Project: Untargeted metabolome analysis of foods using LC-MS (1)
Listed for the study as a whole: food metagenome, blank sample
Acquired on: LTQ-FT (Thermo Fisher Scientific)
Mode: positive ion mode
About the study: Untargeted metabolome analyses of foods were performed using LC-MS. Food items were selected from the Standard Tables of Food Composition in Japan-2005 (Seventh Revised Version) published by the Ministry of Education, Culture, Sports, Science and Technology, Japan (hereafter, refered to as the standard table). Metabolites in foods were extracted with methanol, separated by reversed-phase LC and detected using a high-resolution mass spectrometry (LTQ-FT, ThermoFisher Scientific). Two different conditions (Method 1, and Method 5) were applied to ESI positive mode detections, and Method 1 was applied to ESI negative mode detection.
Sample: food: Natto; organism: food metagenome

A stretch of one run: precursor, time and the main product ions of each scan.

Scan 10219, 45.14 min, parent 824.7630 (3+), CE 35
mz = { 641.157, 697.675, 698.567, 729.336, 764.616, 872.810, 1002.877, 1079.558, 1080.544, 1081.645, 1095.936, 1096.640, 1146.931, 1192.594, 1916.925, 1929.283, 1955.839, 1972.865, 1973.588, 1983.087, 1985.535, 1995.269 };
intensity = { 29, 100, 6, 4, 7, 19, 3, 36, 18, 3, 10, 4, 3, 6, 3, 4, 19, 3, 17, 12, 5, 3 };

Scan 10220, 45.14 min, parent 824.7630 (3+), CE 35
mz = { 806.237, 1677.872, 1860.955, 1871.099, 1883.689, 1913.493, 1926.730, 1935.789, 1940.883, 1949.212, 1950.488, 1951.599, 1954.729, 1958.689, 1964.969, 1970.716, 1975.131, 1979.366, 1992.251, 1993.315, 1997.515, 1998.553 };
intensity = { 6, 23, 22, 26, 8, 51, 7, 16, 12, 8, 15, 100, 7, 18, 23, 19, 25, 18, 13, 6, 31, 13 };

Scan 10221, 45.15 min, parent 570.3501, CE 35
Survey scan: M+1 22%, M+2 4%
mz = { 217.069, 227.159, 255.135, 316.237, 326.178, 336.239, 354.274, 455.429, 494.354, 552.335 };
intensity = { 12, 3, 30, 5, 2, 4, 100, 6, 2, 8 };

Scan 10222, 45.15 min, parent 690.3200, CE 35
mz = { 445.227, 501.781, 544.530, 558.126, 558.858, 561.114, 567.474, 588.704, 601.698, 616.295, 624.979, 626.283, 633.840, 634.717, 638.838, 643.711, 644.541, 667.713, 671.477, 672.711, 676.631, 681.566 };
intensity = { 7, 6, 6, 8, 6, 5, 18, 10, 5, 25, 100, 14, 9, 7, 9, 7, 5, 38, 7, 17, 21, 91 };

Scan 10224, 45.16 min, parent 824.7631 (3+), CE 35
mz = { 591.616, 641.170, 697.511, 698.133, 726.856, 729.329, 764.697, 872.803, 1002.702, 1079.554, 1080.589, 1081.690, 1095.936, 1146.377, 1192.527, 1193.613, 1888.000, 1962.921, 1964.857, 1969.151, 1982.268, 1997.702 };
intensity = { 5, 35, 100, 46, 3, 5, 9, 23, 3, 48, 21, 5, 13, 6, 7, 3, 3, 7, 7, 3, 52, 3 };

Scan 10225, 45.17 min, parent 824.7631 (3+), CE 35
mz = { 640.969, 697.448, 872.533, 1079.689, 1095.722, 1893.728, 1898.514, 1899.922, 1947.756, 1949.447, 1950.756, 1960.511, 1961.712, 1965.417, 1973.788, 1980.014, 1983.066, 1985.044, 1989.710, 1992.302, 1994.709, 1999.202 };
intensity = { 12, 47, 9, 26, 7, 23, 36, 17, 22, 6, 8, 22, 90, 6, 29, 100, 26, 5, 9, 19, 5, 12 };

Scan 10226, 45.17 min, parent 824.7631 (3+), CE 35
mz = { 641.173, 642.131, 697.548, 698.169, 699.109, 729.330, 730.240, 764.715, 872.530, 873.263, 1002.910, 1079.561, 1080.542, 1081.545, 1095.587, 1096.357, 1146.101, 1146.748, 1192.583, 1193.605, 1896.736, 1988.613 };
intensity = { 36, 6, 100, 61, 4, 6, 2, 8, 9, 12, 5, 45, 23, 6, 6, 12, 2, 3, 6, 4, 2, 7 };

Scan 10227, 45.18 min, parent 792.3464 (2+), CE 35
mz = { 466.328, 579.542, 580.376, 643.429, 660.306, 661.366, 669.292, 676.396, 677.435, 706.422, 718.192, 726.877, 727.770, 735.994, 756.477, 761.752, 769.685, 773.787, 774.583, 778.426, 783.554, 1280.619 };
intensity = { 45, 18, 100, 18, 14, 52, 28, 58, 13, 48, 43, 89, 17, 14, 16, 16, 24, 15, 100, 20, 76, 15 };

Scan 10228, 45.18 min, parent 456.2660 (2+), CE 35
mz = { 140.231, 226.529, 229.171, 238.175, 288.455, 294.301, 295.376, 305.167, 340.181, 348.321, 356.552, 390.399, 396.325, 400.683, 407.969, 411.349, 412.538, 419.811, 428.312, 518.602, 617.516, 632.974 };
intensity = { 11, 5, 7, 3, 6, 5, 11, 11, 100, 10, 3, 8, 9, 5, 9, 9, 5, 6, 9, 4, 6, 5 };

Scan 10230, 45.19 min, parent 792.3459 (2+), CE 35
mz = { 433.194, 466.376, 579.659, 580.436, 633.351, 640.892, 643.307, 661.297, 669.432, 676.519, 677.498, 706.350, 718.043, 726.965, 728.465, 735.993, 756.808, 769.648, 774.583, 778.486, 783.535, 1280.629 };
intensity = { 8, 20, 12, 48, 8, 6, 12, 30, 10, 35, 8, 37, 34, 100, 8, 10, 6, 18, 70, 11, 50, 15 };

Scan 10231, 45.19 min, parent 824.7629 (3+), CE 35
mz = { 641.170, 641.975, 697.706, 698.634, 729.333, 764.731, 872.889, 873.599, 1079.559, 1080.566, 1081.573, 1095.882, 1096.764, 1146.526, 1192.601, 1193.622, 1903.252, 1947.571, 1991.857, 1994.119 };
intensity = { 26, 4, 100, 15, 4, 7, 15, 3, 31, 20, 4, 8, 4, 3, 5, 3, 7, 7, 4, 4 };

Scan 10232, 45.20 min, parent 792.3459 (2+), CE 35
mz = { 580.379, 641.180, 643.232, 660.768, 661.509, 669.514, 677.515, 706.616, 718.282, 719.290, 727.051, 728.050, 736.221, 754.766, 761.780, 770.000, 774.375, 775.066, 778.703, 783.626, 1280.550, 1281.695 };
intensity = { 42, 7, 11, 12, 24, 15, 9, 59, 30, 7, 100, 8, 10, 6, 9, 15, 34, 35, 20, 58, 10, 8 };

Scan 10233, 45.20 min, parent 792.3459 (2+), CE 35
mz = { 580.257, 581.371, 643.380, 661.345, 662.451, 669.643, 706.637, 707.427, 718.207, 719.124, 727.137, 728.071, 736.269, 762.093, 769.659, 770.530, 774.627, 775.585, 778.770, 783.684, 784.538, 1280.714 };
intensity = { 48, 10, 12, 34, 10, 23, 57, 15, 35, 12, 100, 23, 9, 11, 21, 11, 66, 32, 14, 67, 14, 9 };

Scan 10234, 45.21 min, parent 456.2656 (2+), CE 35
mz = { 226.891, 229.091, 295.297, 338.302, 339.551, 340.203, 340.953, 351.294, 366.418, 396.316, 407.798, 410.288, 429.330, 437.347, 438.501, 446.044, 446.929, 490.508, 546.449, 550.570, 664.804, 688.208 };
intensity = { 3, 25, 5, 4, 11, 100, 3, 3, 2, 5, 6, 3, 10, 8, 3, 3, 3, 3, 5, 3, 8, 4 };

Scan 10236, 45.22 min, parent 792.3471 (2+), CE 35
mz = { 466.297, 579.480, 580.331, 640.924, 643.415, 660.396, 661.447, 669.328, 676.481, 697.589, 706.413, 718.073, 726.898, 735.885, 761.834, 769.615, 774.399, 775.058, 778.399, 783.453, 784.297, 1280.619 };
intensity = { 14, 8, 52, 7, 11, 9, 28, 18, 28, 8, 61, 34, 100, 8, 9, 19, 55, 25, 12, 49, 8, 12 };

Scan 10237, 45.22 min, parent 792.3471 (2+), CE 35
mz = { 579.800, 580.461, 641.010, 661.355, 669.588, 677.566, 697.740, 706.603, 709.574, 718.177, 719.157, 727.067, 728.183, 736.094, 761.766, 769.706, 774.671, 775.552, 778.628, 783.454, 784.092, 1280.598 };
intensity = { 8, 39, 7, 26, 18, 9, 8, 63, 7, 33, 13, 100, 12, 10, 8, 18, 72, 12, 19, 43, 24, 10 };

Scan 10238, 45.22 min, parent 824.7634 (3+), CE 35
mz = { 591.679, 641.225, 642.090, 697.487, 698.156, 729.343, 730.569, 764.810, 872.558, 873.269, 1079.560, 1080.607, 1081.593, 1095.566, 1096.366, 1146.810, 1192.562, 1193.514, 1901.960, 1924.700, 1943.774, 1995.288 };
intensity = { 5, 43, 4, 100, 92, 6, 4, 12, 12, 14, 50, 29, 9, 6, 13, 5, 6, 5, 14, 8, 5, 6 };

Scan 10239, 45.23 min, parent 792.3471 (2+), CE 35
mz = { 580.248, 581.372, 640.847, 660.682, 661.564, 669.533, 706.356, 707.138, 718.133, 719.080, 727.045, 727.948, 736.157, 761.805, 769.720, 770.559, 774.339, 775.184, 778.775, 783.701, 784.587, 1280.643 };
intensity = { 37, 10, 8, 14, 27, 18, 30, 40, 26, 8, 100, 30, 8, 10, 19, 12, 35, 52, 15, 69, 9, 12 };

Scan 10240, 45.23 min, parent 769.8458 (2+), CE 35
mz = { 328.502, 340.216, 358.285, 449.519, 482.540, 492.343, 503.443, 565.585, 570.422, 613.206, 623.332, 639.534, 664.169, 672.345, 742.603, 751.561, 752.507, 777.798, 852.458, 858.164, 1111.607, 1350.807 };
intensity = { 18, 32, 30, 26, 25, 14, 15, 29, 15, 19, 24, 100, 14, 26, 14, 34, 53, 35, 40, 24, 18, 27 };

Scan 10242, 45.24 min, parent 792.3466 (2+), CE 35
mz = { 580.368, 641.146, 643.282, 660.402, 661.298, 669.328, 670.062, 706.310, 706.972, 718.108, 719.109, 727.066, 728.286, 736.045, 762.351, 769.777, 774.391, 775.094, 778.681, 783.596, 1280.616, 1281.609 };
intensity = { 35, 10, 9, 7, 22, 14, 6, 39, 22, 34, 10, 100, 6, 14, 8, 17, 38, 44, 20, 65, 11, 8 };

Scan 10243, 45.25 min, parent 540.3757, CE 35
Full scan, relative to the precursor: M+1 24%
mz = { 312.132, 397.231, 425.187 };
intensity = { 10, 16, 100 };

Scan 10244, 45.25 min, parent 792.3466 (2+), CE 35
mz = { 580.314, 581.275, 661.374, 662.533, 669.197, 670.009, 706.622, 707.484, 717.821, 718.695, 727.148, 727.973, 762.274, 769.777, 770.442, 771.072, 774.676, 775.514, 778.709, 783.641, 784.543, 1280.672 };
intensity = { 33, 8, 26, 9, 9, 16, 55, 15, 11, 26, 100, 27, 8, 12, 9, 8, 59, 36, 13, 60, 13, 10 };

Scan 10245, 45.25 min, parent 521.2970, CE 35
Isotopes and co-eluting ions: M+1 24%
mz = { 199.158, 227.101, 231.083, 243.234, 259.073, 277.100, 295.102, 328.166, 338.108, 356.217, 389.226, 390.177, 408.294, 475.329, 502.492, 503.383, 511.952 };
intensity = { 6, 33, 11, 4, 4, 100, 81, 4, 3, 67, 3, 4, 4, 4, 7, 19, 2 };

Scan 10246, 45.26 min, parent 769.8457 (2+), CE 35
mz = { 226.990, 340.203, 358.213, 385.312, 411.120, 413.220, 464.412, 471.492, 482.270, 492.255, 510.343, 526.173, 542.560, 600.383, 611.179, 621.273, 638.830, 639.470, 749.681, 752.309, 916.299, 994.140 };
intensity = { 12, 15, 100, 22, 12, 15, 10, 26, 11, 18, 42, 22, 14, 37, 16, 29, 14, 75, 10, 57, 12, 10 };

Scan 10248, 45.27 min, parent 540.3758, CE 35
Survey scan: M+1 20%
mz = { 229.192, 312.170, 397.217, 425.187 };
intensity = { 2, 10, 18, 100 };

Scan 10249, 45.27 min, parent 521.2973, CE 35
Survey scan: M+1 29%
mz = { 165.962, 199.141, 227.123, 231.096, 243.128, 258.975, 261.229, 277.184, 295.115, 328.165, 356.210, 390.196, 408.322, 475.240, 502.349, 503.250, 511.961 };
intensity = { 3, 8, 35, 14, 4, 3, 2, 100, 85, 4, 88, 4, 4, 6, 4, 23, 2 };

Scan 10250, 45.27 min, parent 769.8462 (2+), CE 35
mz = { 226.709, 358.308, 385.126, 413.309, 471.266, 492.322, 498.528, 508.213, 510.373, 526.357, 600.477, 603.422, 611.555, 639.450, 657.416, 711.320, 734.476, 752.010, 753.159, 1055.227, 1058.572, 1350.582 };
intensity = { 9, 100, 14, 15, 16, 36, 11, 21, 13, 23, 18, 12, 11, 34, 12, 10, 13, 50, 34, 15, 13, 14 };

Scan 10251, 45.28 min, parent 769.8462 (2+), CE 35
mz = { 358.281, 397.490, 413.214, 447.133, 471.371, 492.475, 510.378, 524.073, 526.192, 583.316, 600.428, 611.488, 621.343, 638.659, 639.428, 657.443, 667.479, 726.011, 734.535, 752.550, 796.795, 868.765 };
intensity = { 100, 6, 10, 8, 9, 6, 13, 6, 17, 5, 14, 5, 19, 17, 54, 7, 6, 7, 5, 19, 9, 7 };

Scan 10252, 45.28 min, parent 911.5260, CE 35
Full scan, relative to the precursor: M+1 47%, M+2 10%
mz = { 474.405, 517.423, 562.302, 569.816, 629.463, 630.410, 633.568, 664.216, 684.392, 722.765, 745.148, 772.245, 780.554, 781.528, 798.362, 799.366, 831.079, 846.473, 868.571, 887.029, 894.566, 895.597 };
intensity = { 15, 14, 53, 22, 45, 36, 17, 15, 26, 17, 21, 20, 25, 27, 100, 15, 29, 18, 37, 33, 28, 78 };

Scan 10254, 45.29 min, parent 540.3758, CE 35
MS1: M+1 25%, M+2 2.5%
mz = { 312.145, 397.295, 425.182 };
intensity = { 10, 17, 100 };

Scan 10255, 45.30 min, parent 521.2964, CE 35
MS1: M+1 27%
mz = { 199.167, 227.108, 231.020, 243.151, 259.058, 261.094, 277.110, 295.100, 356.162, 390.192, 408.285, 475.401, 502.229, 503.262 };
intensity = { 6, 35, 13, 6, 6, 5, 100, 71, 79, 8, 4, 5, 3, 17 };

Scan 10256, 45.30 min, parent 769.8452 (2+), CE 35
mz = { 343.161, 355.426, 358.272, 442.640, 526.081, 558.432, 563.603, 574.010, 580.550, 600.434, 624.436, 625.467, 638.128, 638.801, 639.581, 661.815, 690.266, 697.781, 707.477, 751.150, 752.694, 1269.273 };
intensity = { 36, 44, 100, 38, 36, 57, 83, 54, 53, 63, 53, 55, 46, 53, 73, 43, 52, 38, 51, 71, 59, 48 };

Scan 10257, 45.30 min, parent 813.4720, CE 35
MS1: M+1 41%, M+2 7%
mz = { 296.889, 309.145, 385.389, 450.076, 468.267, 498.364, 536.481, 542.334, 553.352, 563.580, 571.321, 581.313, 582.267, 599.376, 651.013, 682.679, 696.351, 707.345, 724.475, 747.142, 795.349, 796.822 };
intensity = { 5, 4, 3, 4, 12, 3, 4, 5, 5, 6, 12, 100, 4, 78, 4, 5, 3, 7, 3, 3, 11, 4 };

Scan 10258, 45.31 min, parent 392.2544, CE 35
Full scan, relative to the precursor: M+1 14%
mz = { 199.164, 227.029, 279.186, 287.187, 374.228 };
intensity = { 20, 100, 3, 3, 6 };

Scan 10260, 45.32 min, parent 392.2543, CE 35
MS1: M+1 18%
mz = { 199.044, 227.044, 374.245 };
intensity = { 19, 100, 2 };

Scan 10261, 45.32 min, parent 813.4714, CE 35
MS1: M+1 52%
mz = { 328.141, 355.110, 450.211, 468.222, 486.316, 498.240, 524.176, 536.262, 553.287, 554.310, 563.268, 571.310, 577.236, 581.383, 599.417, 696.446, 707.354, 724.608, 795.313 };
intensity = { 3, 4, 4, 10, 10, 2, 3, 3, 4, 3, 12, 8, 2, 100, 74, 2, 2, 2, 4 };

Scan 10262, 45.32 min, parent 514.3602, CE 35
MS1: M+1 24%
mz = { 184.987, 213.063, 239.034, 270.211, 284.110, 302.165, 312.122, 330.203, 355.177, 383.197, 397.139, 439.300, 468.366, 495.506, 496.269 };
intensity = { 4, 3, 4, 2, 20, 6, 5, 4, 16, 100, 4, 2, 4, 4, 27 };

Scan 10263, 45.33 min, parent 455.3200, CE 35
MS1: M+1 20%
mz = { 227.063, 229.255, 273.268, 295.080, 324.396, 332.197, 332.968, 338.394, 340.253, 342.371, 356.248, 366.258, 368.107, 380.784, 381.464, 392.185, 428.310, 431.819, 432.687, 438.057, 439.194, 445.902 };
intensity = { 25, 44, 12, 16, 12, 18, 11, 6, 100, 6, 16, 15, 7, 15, 17, 13, 6, 7, 8, 15, 13, 53 };

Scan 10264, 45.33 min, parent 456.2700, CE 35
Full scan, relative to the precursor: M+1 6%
mz = { 227.081, 229.172, 295.282, 340.159, 341.241 };
intensity = { 8, 24, 8, 100, 3 };

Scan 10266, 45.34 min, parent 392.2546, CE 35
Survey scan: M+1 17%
mz = { 199.068, 227.027, 287.086, 374.310 };
intensity = { 21, 100, 2, 3 };

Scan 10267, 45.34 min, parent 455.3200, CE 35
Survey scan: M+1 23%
mz = { 227.036, 229.120, 295.131, 340.198, 347.380, 381.197, 382.143, 437.106, 445.947 };
intensity = { 9, 18, 17, 100, 2, 5, 3, 6, 13 };

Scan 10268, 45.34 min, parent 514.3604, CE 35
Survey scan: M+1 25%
mz = { 185.067, 198.987, 239.094, 284.154, 302.290, 312.246, 330.261, 355.208, 383.133, 397.182, 468.196, 496.228 };
intensity = { 3, 2, 5, 23, 5, 3, 5, 17, 100, 3, 2, 29 };

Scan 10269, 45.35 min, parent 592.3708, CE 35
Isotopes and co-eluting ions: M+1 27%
mz = { 207.083, 227.031, 235.096, 345.168, 348.212, 366.180, 376.075, 390.131, 411.316, 433.190, 461.169, 473.101, 546.315, 574.211 };
intensity = { 3, 6, 15, 8, 7, 25, 3, 22, 3, 21, 100, 4, 7, 44 };

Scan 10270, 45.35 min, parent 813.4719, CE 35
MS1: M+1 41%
mz = { 327.969, 440.538, 441.257, 450.159, 452.408, 468.257, 486.255, 549.742, 554.441, 560.198, 563.271, 571.433, 577.345, 581.335, 599.390, 612.134, 706.922, 707.577, 720.322, 777.439, 783.344, 795.507 };
intensity = { 4, 2, 4, 4, 3, 9, 4, 3, 4, 4, 12, 6, 3, 100, 69, 3, 3, 2, 2, 2, 2, 4 };

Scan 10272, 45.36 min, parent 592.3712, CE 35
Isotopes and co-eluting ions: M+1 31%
mz = { 207.156, 227.050, 235.082, 345.266, 348.123, 366.256, 376.216, 390.113, 411.187, 433.190, 461.166, 473.344, 475.009, 546.409, 573.639, 574.326 };
intensity = { 4, 5, 14, 9, 8, 31, 4, 23, 3, 24, 100, 4, 2, 7, 5, 38 };

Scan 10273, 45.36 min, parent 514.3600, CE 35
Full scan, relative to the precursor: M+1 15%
mz = { 184.983, 199.005, 239.023, 284.146, 302.217, 312.224, 330.172, 355.253, 383.226, 397.325, 468.316, 496.339 };
intensity = { 3, 2, 3, 22, 3, 4, 6, 15, 100, 3, 3, 25 };

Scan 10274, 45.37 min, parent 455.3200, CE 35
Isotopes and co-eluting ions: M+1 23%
mz = { 227.107, 229.172, 295.170, 340.189 };
intensity = { 13, 27, 14, 100 };

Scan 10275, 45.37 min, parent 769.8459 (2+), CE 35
mz = { 358.557, 398.378, 409.298, 413.271, 471.249, 498.312, 510.389, 511.334, 526.330, 569.343, 571.693, 600.401, 611.686, 613.733, 637.313, 638.284, 639.481, 646.491, 751.881, 752.710, 761.484, 1101.851 };
intensity = { 42, 16, 19, 30, 28, 16, 24, 35, 75, 23, 20, 18, 17, 19, 17, 29, 100, 17, 18, 43, 37, 28 };

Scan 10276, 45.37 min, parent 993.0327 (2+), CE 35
mz = { 798.328, 814.217, 821.122, 861.806, 863.494, 864.164, 870.759, 911.272, 920.249, 927.545, 974.960, 1058.578, 1187.559, 1527.702, 1640.844, 1641.842, 1739.871, 1740.866, 1899.997, 1919.202, 1933.160, 1979.105 };
intensity = { 7, 10, 13, 19, 13, 9, 60, 31, 100, 11, 6, 14, 6, 7, 12, 9, 15, 7, 8, 11, 8, 15 };

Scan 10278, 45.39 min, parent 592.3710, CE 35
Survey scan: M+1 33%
mz = { 207.136, 227.037, 235.056, 345.195, 348.158, 366.169, 376.134, 390.186, 411.209, 433.240, 461.144, 473.239, 546.305, 573.639, 574.338 };
intensity = { 3, 5, 14, 10, 9, 31, 3, 22, 2, 23, 100, 4, 8, 6, 38 };

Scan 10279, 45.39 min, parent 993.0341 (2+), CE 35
mz = { 764.748, 813.856, 821.232, 861.764, 863.716, 870.711, 906.229, 911.268, 920.224, 927.395, 975.643, 1058.531, 1527.821, 1528.711, 1640.806, 1641.902, 1739.923, 1740.884, 1922.437, 1929.169, 1938.933, 1972.241 };
intensity = { 6, 7, 8, 21, 13, 61, 10, 35, 100, 9, 7, 10, 7, 5, 14, 8, 11, 9, 12, 45, 8, 17 };

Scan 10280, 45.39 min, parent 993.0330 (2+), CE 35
mz = { 870.524, 911.150, 920.010, 974.662, 1640.917, 1672.031, 1860.902, 1865.807, 1883.822, 1891.406, 1901.793, 1908.286, 1922.128, 1923.551, 1932.582, 1935.198, 1939.264, 1965.956, 1966.867, 1968.927, 1974.596, 1982.417 };
intensity = { 37, 15, 62, 22, 13, 25, 46, 39, 20, 21, 40, 38, 100, 80, 31, 80, 33, 86, 53, 20, 15, 31 };

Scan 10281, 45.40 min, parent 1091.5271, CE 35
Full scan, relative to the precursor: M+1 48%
mz = { 483.211, 555.779, 561.114, 624.946, 638.559, 648.771, 757.376, 774.408, 792.494, 807.448, 831.417, 862.270, 887.308, 905.393, 943.480, 981.564, 1002.718, 1003.725, 1024.813, 1028.106, 1054.932, 1073.677 };
intensity = { 17, 20, 37, 21, 9, 16, 9, 26, 12, 15, 18, 16, 53, 100, 10, 9, 18, 16, 11, 11, 10, 38 };

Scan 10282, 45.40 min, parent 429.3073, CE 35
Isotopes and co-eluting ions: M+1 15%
mz = { 157.007, 185.099, 203.201, 245.187, 253.118, 270.159, 283.052, 296.019, 298.119, 314.305, 342.326, 363.324, 363.975, 377.261, 379.172, 385.186, 393.930, 411.004, 411.952, 414.311, 414.921, 420.264 };
intensity = { 6, 15, 7, 76, 29, 7, 16, 53, 100, 10, 40, 8, 9, 10, 6, 36, 7, 34, 14, 13, 19, 7 };

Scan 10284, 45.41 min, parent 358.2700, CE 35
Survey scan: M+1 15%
mz = { 199.073, 227.041, 340.157 };
intensity = { 11, 100, 3 };

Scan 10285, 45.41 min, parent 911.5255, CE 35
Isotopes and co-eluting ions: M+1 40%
mz = { 351.316, 373.335, 479.326, 521.304, 524.193, 536.026, 562.342, 629.412, 633.467, 699.050, 710.443, 719.751, 748.443, 749.790, 768.557, 777.568, 801.295, 810.568, 845.384, 888.141, 893.044, 893.684 };
intensity = { 23, 6, 5, 7, 10, 6, 11, 100, 29, 9, 11, 8, 7, 7, 8, 7, 8, 7, 8, 6, 19, 8 };

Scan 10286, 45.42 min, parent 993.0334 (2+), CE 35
mz = { 861.660, 911.022, 920.033, 927.996, 934.518, 974.670, 975.739, 1790.104, 1827.585, 1920.442, 1934.408, 1947.252, 1953.011, 1954.480, 1967.929, 1970.839, 1973.647, 1976.706, 1981.630, 1983.165, 1984.780, 1985.564 };
intensity = { 8, 15, 33, 7, 10, 8, 10, 63, 9, 29, 32, 12, 10, 53, 26, 22, 12, 18, 42, 100, 10, 9 };

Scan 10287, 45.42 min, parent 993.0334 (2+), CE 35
mz = { 814.149, 821.203, 848.152, 861.542, 863.465, 864.108, 870.751, 906.348, 911.257, 920.233, 927.446, 1058.522, 1059.645, 1274.634, 1527.786, 1528.741, 1640.791, 1641.897, 1739.861, 1740.962, 1929.849, 1947.778 };
intensity = { 14, 14, 5, 13, 15, 7, 67, 9, 37, 100, 9, 12, 6, 7, 9, 5, 13, 10, 15, 12, 9, 20 };

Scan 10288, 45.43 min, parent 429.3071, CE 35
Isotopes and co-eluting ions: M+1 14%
mz = { 151.113, 196.983, 224.978, 226.813, 227.971, 231.934, 245.181, 253.227, 255.783, 265.065, 280.028, 283.166, 296.171, 298.287, 340.737, 342.069, 381.463, 385.908, 402.466, 411.439, 412.315, 419.801 };
intensity = { 14, 24, 17, 4, 9, 5, 63, 44, 4, 5, 21, 25, 16, 100, 17, 26, 21, 15, 40, 36, 26, 59 };

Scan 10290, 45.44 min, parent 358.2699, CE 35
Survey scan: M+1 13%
mz = { 199.200, 227.089, 340.173 };
intensity = { 11, 100, 3 };
